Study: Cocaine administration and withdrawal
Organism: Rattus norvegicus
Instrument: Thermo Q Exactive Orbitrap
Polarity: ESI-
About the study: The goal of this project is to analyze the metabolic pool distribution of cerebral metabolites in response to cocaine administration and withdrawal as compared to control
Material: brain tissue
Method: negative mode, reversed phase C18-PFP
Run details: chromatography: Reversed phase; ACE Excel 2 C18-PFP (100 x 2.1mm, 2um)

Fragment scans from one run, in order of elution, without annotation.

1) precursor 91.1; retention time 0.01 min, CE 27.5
mzs = np.array([58.9,71.0,88.9,91.0])
intensities = np.array([0.06,0.07,0.02,1.00])

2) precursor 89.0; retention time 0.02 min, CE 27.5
mzs = np.array([58.9,89.0])
intensities = np.array([0.01,1.00])

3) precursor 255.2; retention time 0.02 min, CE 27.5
mzs = np.array([112.9,183.0,211.0,236.8,237.7,255.1])
intensities = np.array([0.07,0.05,0.14,1.00,0.23,0.40])

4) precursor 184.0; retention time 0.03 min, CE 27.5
mzs = np.array([69.0,89.1,97.0,101.0,111.2,112.7,122.9,126.0,139.1,140.1,153.0,155.0,165.1,165.9])
intensities = np.array([0.11,0.31,0.06,0.08,0.05,0.08,0.05,0.09,1.00,0.14,0.07,0.17,0.62,0.24])

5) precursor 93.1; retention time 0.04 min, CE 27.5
mzs = np.array([92.9])
intensities = np.array([1.00])

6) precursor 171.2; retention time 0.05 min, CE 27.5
mzs = np.array([59.0,87.0,106.0,109.1,113.1,124.9,126.1,127.0,128.2,142.9,152.1,153.0,153.9,171.1])
intensities = np.array([0.02,0.01,0.01,0.02,0.01,0.07,0.05,0.15,0.02,0.01,0.02,0.17,0.01,1.00])

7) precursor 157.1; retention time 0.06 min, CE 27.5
mzs = np.array([59.1,100.9,111.2,112.0,113.0,115.1,125.1,138.0,138.9,157.1])
intensities = np.array([0.01,0.01,0.02,0.02,0.06,0.01,0.01,0.01,0.05,1.00])

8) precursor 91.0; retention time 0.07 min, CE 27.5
mzs = np.array([59.0,71.0,88.9,91.0])
intensities = np.array([0.06,0.07,0.03,1.00])

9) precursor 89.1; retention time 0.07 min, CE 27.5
mzs = np.array([59.0,71.0,88.8])
intensities = np.array([0.01,0.01,1.00])

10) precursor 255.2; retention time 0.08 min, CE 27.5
mzs = np.array([83.2,165.1,193.1,211.0,212.3,236.0,236.9,237.8,244.9,245.9,246.8,254.9])
intensities = np.array([0.06,0.06,0.07,0.18,0.08,0.35,1.00,0.25,0.16,0.13,0.08,0.49])

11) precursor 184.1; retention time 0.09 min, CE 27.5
mzs = np.array([57.0,73.0,88.9,97.0,108.9,123.1,139.1,140.0,141.0,165.1,166.1,166.9,168.0])
intensities = np.array([0.18,0.05,0.59,0.04,0.16,0.19,1.00,0.39,0.16,0.47,0.09,0.24,0.04])

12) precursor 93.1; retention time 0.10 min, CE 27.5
mzs = np.array([92.9])
intensities = np.array([1.00])

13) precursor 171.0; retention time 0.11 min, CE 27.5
mzs = np.array([71.0,73.1,97.2,99.1,112.2,113.0,123.0,125.0,126.2,127.0,144.1,152.0,153.0,171.0])
intensities = np.array([0.01,0.02,0.01,0.01,0.02,0.02,0.02,0.02,0.03,0.13,0.03,0.09,0.20,1.00])

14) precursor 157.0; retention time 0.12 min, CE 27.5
mzs = np.array([99.0,100.8,111.1,112.2,113.1,128.1,129.1,138.1,139.0,157.0])
intensities = np.array([0.02,0.01,0.01,0.01,0.05,0.01,0.01,0.01,0.08,1.00])

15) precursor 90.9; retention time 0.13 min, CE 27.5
mzs = np.array([59.0,70.9,88.9,91.0])
intensities = np.array([0.06,0.07,0.04,1.00])

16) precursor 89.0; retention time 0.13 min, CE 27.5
mzs = np.array([59.0,70.9,89.0])
intensities = np.array([0.01,0.01,1.00])

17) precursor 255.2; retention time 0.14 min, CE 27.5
mzs = np.array([192.1,212.1,235.8,236.8,238.0,245.1,246.5,255.1])
intensities = np.array([0.05,0.06,0.08,1.00,0.16,0.05,0.06,0.22])

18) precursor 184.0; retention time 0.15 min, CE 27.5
mzs = np.array([68.8,89.1,92.0,111.0,132.9,137.2,139.1,140.0,151.0,153.1,154.1,165.3,166.2,167.7])
intensities = np.array([0.18,0.59,0.06,0.08,0.05,0.14,1.00,0.09,0.08,0.09,0.09,0.40,0.12,0.07])

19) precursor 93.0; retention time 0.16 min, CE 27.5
mzs = np.array([75.0,93.0])
intensities = np.array([0.01,1.00])

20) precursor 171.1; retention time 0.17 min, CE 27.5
mzs = np.array([96.9,101.1,109.0,111.1,112.9,125.0,126.2,127.1,152.1,153.0,154.1,171.1])
intensities = np.array([0.02,0.01,0.03,0.02,0.02,0.05,0.08,0.31,0.05,0.17,0.13,1.00])

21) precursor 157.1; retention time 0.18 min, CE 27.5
mzs = np.array([96.8,101.0,111.2,112.9,135.0,139.1,157.2])
intensities = np.array([0.02,0.01,0.02,0.05,0.01,0.05,1.00])

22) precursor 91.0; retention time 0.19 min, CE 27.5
mzs = np.array([59.0,70.9,88.9,90.9])
intensities = np.array([0.06,0.08,0.04,1.00])

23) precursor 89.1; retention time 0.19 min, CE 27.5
mzs = np.array([88.1,88.9])
intensities = np.array([0.08,1.00])

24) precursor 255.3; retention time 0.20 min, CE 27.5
mzs = np.array([210.9,236.7,237.8,245.5,254.9])
intensities = np.array([0.06,1.00,0.08,0.09,0.33])

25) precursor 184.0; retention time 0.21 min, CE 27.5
mzs = np.array([69.1,89.0,101.1,109.1,125.1,126.9,139.0,140.0,141.0,153.1,154.1,155.0,165.2,166.0])
intensities = np.array([0.15,0.52,0.14,0.12,0.26,0.07,1.00,0.23,0.25,0.10,0.06,0.13,0.71,0.09])

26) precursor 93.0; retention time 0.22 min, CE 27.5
mzs = np.array([91.9,92.9])
intensities = np.array([0.03,1.00])

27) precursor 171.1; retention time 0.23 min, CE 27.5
mzs = np.array([101.0,111.1,115.9,124.8,125.4,126.1,127.0,128.0,141.4,142.9,153.0,154.0,171.1])
intensities = np.array([0.01,0.01,0.01,0.07,0.01,0.02,0.25,0.01,0.02,0.01,0.21,0.04,1.00])

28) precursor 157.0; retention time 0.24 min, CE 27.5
mzs = np.array([59.1,99.0,101.1,112.4,113.1,127.1,128.0,139.1,140.2,157.0])
intensities = np.array([0.02,0.01,0.01,0.01,0.11,0.02,0.02,0.02,0.01,1.00])

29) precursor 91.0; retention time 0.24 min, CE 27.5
mzs = np.array([58.9,71.0,88.9,91.0])
intensities = np.array([0.06,0.08,0.05,1.00])

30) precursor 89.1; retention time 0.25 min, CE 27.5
mzs = np.array([58.9,89.0])
intensities = np.array([0.01,1.00])

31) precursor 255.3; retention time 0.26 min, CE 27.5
mzs = np.array([111.2,186.8,211.2,219.8,233.3,235.8,236.9,245.8,255.1])
intensities = np.array([0.05,0.06,0.09,0.09,0.06,0.15,1.00,0.10,0.46])

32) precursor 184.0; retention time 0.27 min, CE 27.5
mzs = np.array([69.0,88.9,98.9,101.1,102.1,122.0,139.1,140.0,153.9,157.0,165.1,166.1,167.0,168.3])
intensities = np.array([0.16,0.50,0.07,0.22,0.09,0.09,1.00,0.09,0.07,0.13,0.55,0.18,0.11,0.07])

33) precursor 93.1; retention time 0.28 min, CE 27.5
mzs = np.array([91.9,92.9])
intensities = np.array([0.03,1.00])

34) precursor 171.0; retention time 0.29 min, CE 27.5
mzs = np.array([72.1,107.0,112.1,115.2,125.2,126.1,127.1,128.1,139.0,152.0,153.1,154.1,167.1,171.2])
intensities = np.array([0.01,0.01,0.02,0.02,0.11,0.03,0.10,0.02,0.01,0.08,0.23,0.04,0.01,1.00])

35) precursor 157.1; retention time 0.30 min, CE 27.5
mzs = np.array([101.0,111.1,112.1,113.0,128.0,139.0,157.0])
intensities = np.array([0.01,0.01,0.01,0.09,0.04,0.07,1.00])

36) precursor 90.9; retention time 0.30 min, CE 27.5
mzs = np.array([58.9,70.9,89.0,91.0])
intensities = np.array([0.07,0.09,0.03,1.00])

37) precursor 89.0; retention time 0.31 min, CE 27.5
mzs = np.array([88.9])
intensities = np.array([1.00])

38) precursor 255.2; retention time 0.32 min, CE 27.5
mzs = np.array([210.9,234.0,236.0,237.0,238.0,240.1,246.1,255.3])
intensities = np.array([0.16,0.06,0.17,1.00,0.23,0.04,0.11,0.29])

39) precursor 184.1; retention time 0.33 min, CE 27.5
mzs = np.array([89.0,96.9,120.0,121.1,127.1,139.0,139.9,141.0,153.1,155.0,165.0,166.0,167.1,184.1])
intensities = np.array([0.50,0.16,0.10,0.14,0.05,1.00,0.07,0.28,0.05,0.22,0.38,0.06,0.08,0.06])

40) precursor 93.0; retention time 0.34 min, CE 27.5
mzs = np.array([91.9,92.9])
intensities = np.array([0.03,1.00])

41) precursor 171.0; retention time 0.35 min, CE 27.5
mzs = np.array([98.9,106.9,113.0,125.1,126.0,127.0,128.1,128.8,134.9,148.5,152.0,153.0,153.9,171.0])
intensities = np.array([0.02,0.01,0.01,0.08,0.01,0.13,0.02,0.01,0.01,0.01,0.01,0.17,0.01,1.00])

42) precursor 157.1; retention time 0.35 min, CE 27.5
mzs = np.array([75.1,87.1,97.1,99.0,111.2,113.0,127.1,128.4,130.0,138.0,139.0,139.9,157.0])
intensities = np.array([0.01,0.01,0.01,0.01,0.01,0.08,0.01,0.01,0.01,0.01,0.07,0.01,1.00])

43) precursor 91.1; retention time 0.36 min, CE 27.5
mzs = np.array([59.0,71.0,89.0,90.9])
intensities = np.array([0.06,0.06,0.03,1.00])

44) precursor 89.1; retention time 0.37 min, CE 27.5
mzs = np.array([88.0,88.9])
intensities = np.array([0.09,1.00])

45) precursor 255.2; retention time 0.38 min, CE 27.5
mzs = np.array([136.0,136.9,193.1,211.3,235.8,236.9,237.8,240.9,241.9,243.0,246.5,255.1])
intensities = np.array([0.05,0.05,0.05,0.13,0.18,1.00,0.08,0.05,0.05,0.07,0.04,0.54])

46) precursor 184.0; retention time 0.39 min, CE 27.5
mzs = np.array([56.5,57.2,89.1,100.8,108.9,122.7,124.9,137.1,138.9,140.0,141.0,155.1,165.0,166.1])
intensities = np.array([0.08,0.12,0.44,0.21,0.10,0.06,0.14,0.10,1.00,0.24,0.34,0.22,0.49,0.19])

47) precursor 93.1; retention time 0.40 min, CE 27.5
mzs = np.array([92.9])
intensities = np.array([1.00])

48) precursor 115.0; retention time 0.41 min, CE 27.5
mzs = np.array([70.9,114.9])
intensities = np.array([0.02,1.00])

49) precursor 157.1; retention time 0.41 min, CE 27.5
mzs = np.array([99.0,100.8,111.1,112.9,114.1,114.9,117.0,137.9,139.0,157.0])
intensities = np.array([0.02,0.02,0.01,0.08,0.02,0.01,0.01,0.02,0.09,1.00])

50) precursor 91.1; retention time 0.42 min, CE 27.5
mzs = np.array([59.0,71.0,89.0,90.9])
intensities = np.array([0.05,0.09,0.03,1.00])

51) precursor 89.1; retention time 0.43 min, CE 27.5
mzs = np.array([88.0,88.9])
intensities = np.array([0.07,1.00])

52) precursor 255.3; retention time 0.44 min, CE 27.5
mzs = np.array([210.9,231.9,233.9,236.8,246.0,255.2])
intensities = np.array([0.10,0.06,0.04,1.00,0.12,0.28])

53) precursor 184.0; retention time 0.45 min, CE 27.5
mzs = np.array([68.9,71.2,86.8,88.9,92.0,97.9,101.0,109.1,137.3,138.9,139.9,146.9,148.8,165.1])
intensities = np.array([0.06,0.06,0.06,0.78,0.06,0.11,0.06,0.08,0.13,0.96,0.22,0.07,0.06,1.00])

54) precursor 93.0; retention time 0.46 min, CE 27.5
mzs = np.array([92.9])
intensities = np.array([1.00])

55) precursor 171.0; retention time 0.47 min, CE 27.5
mzs = np.array([59.1,75.0,87.1,113.0,115.0,125.0,126.0,127.1,128.2,139.0,152.1,153.2,171.2])
intensities = np.array([0.01,0.03,0.02,0.03,0.02,0.04,0.05,0.21,0.02,0.02,0.07,0.29,1.00])

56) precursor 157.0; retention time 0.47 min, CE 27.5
mzs = np.array([74.7,99.0,101.0,111.0,113.0,115.9,117.2,128.0,129.1,129.9,139.0,157.0])
intensities = np.array([0.01,0.01,0.01,0.01,0.05,0.01,0.01,0.01,0.01,0.01,0.07,1.00])

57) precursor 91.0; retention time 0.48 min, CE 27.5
mzs = np.array([58.9,71.0,88.9,90.9])
intensities = np.array([0.05,0.05,0.03,1.00])

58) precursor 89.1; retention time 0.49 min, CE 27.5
mzs = np.array([70.9,88.9])
intensities = np.array([0.01,1.00])

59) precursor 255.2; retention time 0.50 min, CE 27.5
mzs = np.array([185.0,192.2,211.1,232.0,235.9,237.0,238.0,243.0,246.0,255.4])
intensities = np.array([0.05,0.05,0.11,0.11,0.10,1.00,0.09,0.04,0.07,0.12])

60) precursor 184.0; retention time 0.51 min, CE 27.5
mzs = np.array([57.1,89.0,97.4,100.8,111.0,124.9,127.0,137.9,139.0,140.0,153.1,157.1,164.9,175.0])
intensities = np.array([0.11,0.67,0.12,0.15,0.12,0.29,0.08,0.10,1.00,0.21,0.10,0.17,0.88,0.18])

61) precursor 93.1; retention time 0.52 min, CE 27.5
mzs = np.array([92.3,92.9])
intensities = np.array([0.13,1.00])

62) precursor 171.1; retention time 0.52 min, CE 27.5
mzs = np.array([58.9,101.0,108.8,111.2,115.1,125.2,126.1,127.1,142.2,143.2,152.0,153.1,154.4,171.2])
intensities = np.array([0.01,0.02,0.02,0.01,0.01,0.06,0.12,0.24,0.02,0.02,0.04,0.12,0.04,1.00])

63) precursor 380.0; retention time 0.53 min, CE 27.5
mzs = np.array([158.9,180.9,282.0,283.0,361.8])
intensities = np.array([0.10,0.04,1.00,0.11,0.13])

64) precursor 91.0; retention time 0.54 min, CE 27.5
mzs = np.array([59.0,70.8,89.0,91.0])
intensities = np.array([0.08,0.08,0.04,1.00])

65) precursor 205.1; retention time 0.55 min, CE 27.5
mzs = np.array([125.0,161.1,186.9])
intensities = np.array([1.00,0.05,0.77])

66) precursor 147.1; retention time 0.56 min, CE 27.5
mzs = np.array([128.9,147.1])
intensities = np.array([1.00,0.06])

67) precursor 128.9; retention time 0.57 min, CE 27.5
mzs = np.array([84.9,101.0,128.9])
intensities = np.array([0.14,0.21,1.00])

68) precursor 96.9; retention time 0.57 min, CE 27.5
mzs = np.array([79.1,97.0])
intensities = np.array([0.01,1.00])

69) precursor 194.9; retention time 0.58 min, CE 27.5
mzs = np.array([176.9])
intensities = np.array([1.00])

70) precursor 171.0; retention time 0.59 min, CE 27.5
mzs = np.array([78.9,171.0])
intensities = np.array([1.00,0.04])

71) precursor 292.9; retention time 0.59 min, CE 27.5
mzs = np.array([195.0])
intensities = np.array([1.00])

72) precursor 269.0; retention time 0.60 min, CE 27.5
mzs = np.array([170.9])
intensities = np.array([1.00])

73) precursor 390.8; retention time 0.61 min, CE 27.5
mzs = np.array([292.8])
intensities = np.array([1.00])

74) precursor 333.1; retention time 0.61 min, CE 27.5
mzs = np.array([152.9,241.0])
intensities = np.array([1.00,0.66])

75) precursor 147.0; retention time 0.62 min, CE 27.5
mzs = np.array([128.0,129.1,147.0])
intensities = np.array([1.00,0.06,0.04])

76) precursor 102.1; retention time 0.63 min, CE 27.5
mzs = np.array([102.0])
intensities = np.array([1.00])

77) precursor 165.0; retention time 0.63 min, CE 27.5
mzs = np.array([74.9,129.0,147.0,165.0])
intensities = np.array([0.07,0.35,1.00,0.13])

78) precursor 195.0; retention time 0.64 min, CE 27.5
mzs = np.array([99.0,128.9,158.9,177.0])
intensities = np.array([0.06,1.00,0.15,0.35])

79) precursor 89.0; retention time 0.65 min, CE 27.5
mzs = np.array([88.2,89.1])
intensities = np.array([0.18,1.00])

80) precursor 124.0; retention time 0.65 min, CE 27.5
mzs = np.array([122.9,123.9])
intensities = np.array([0.01,1.00])

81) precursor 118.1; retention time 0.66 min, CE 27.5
mzs = np.array([73.0,74.1,118.0])
intensities = np.array([0.01,0.06,1.00])

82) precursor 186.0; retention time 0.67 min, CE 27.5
mzs = np.array([88.0,91.1,92.0,93.0,118.0,121.8,123.0,124.1,140.9,147.0,148.0,165.9,167.0,168.1])
intensities = np.array([0.27,0.16,0.16,0.12,0.34,0.12,0.18,0.28,0.15,0.47,0.35,0.42,1.00,0.40])

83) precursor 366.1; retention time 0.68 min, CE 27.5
mzs = np.array([118.8,142.9,161.0,179.0,183.9,185.1,186.0,274.9,276.1,320.9])
intensities = np.array([0.04,0.05,0.05,1.00,0.04,0.20,0.24,0.06,0.09,0.05])

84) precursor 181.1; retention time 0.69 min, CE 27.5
mzs = np.array([71.0,72.9,89.0,101.1,112.9,114.9,119.0,131.0,142.9,143.9,149.0,160.9,161.9,163.1])
intensities = np.array([0.09,0.07,0.42,0.49,0.18,0.14,0.51,0.19,0.18,0.16,0.15,0.13,0.47,1.00])

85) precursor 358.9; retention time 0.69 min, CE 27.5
mzs = np.array([171.0,173.1,179.0,220.9,239.0,242.1,269.0,273.0,273.9,274.9,298.9,315.0,340.2,341.1])
intensities = np.array([0.25,0.38,1.00,0.25,0.43,0.34,0.25,0.37,0.69,0.22,0.19,0.26,0.20,0.18])

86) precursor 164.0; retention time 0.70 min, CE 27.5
mzs = np.array([62.9,99.9,164.0])
intensities = np.array([0.66,1.00,0.15])

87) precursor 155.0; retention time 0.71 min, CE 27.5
mzs = np.array([109.0,136.2,137.1,155.0])
intensities = np.array([0.84,0.07,0.23,1.00])

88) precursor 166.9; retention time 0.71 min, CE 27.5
mzs = np.array([124.1,125.0,167.0])
intensities = np.array([0.55,0.03,1.00])

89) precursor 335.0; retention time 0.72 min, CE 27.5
mzs = np.array([167.0])
intensities = np.array([1.00])

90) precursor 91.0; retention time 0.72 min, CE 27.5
mzs = np.array([59.1,71.0,89.0,91.0])
intensities = np.array([0.03,0.04,0.03,1.00])

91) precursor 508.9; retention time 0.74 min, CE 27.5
mzs = np.array([167.0])
intensities = np.array([1.00])
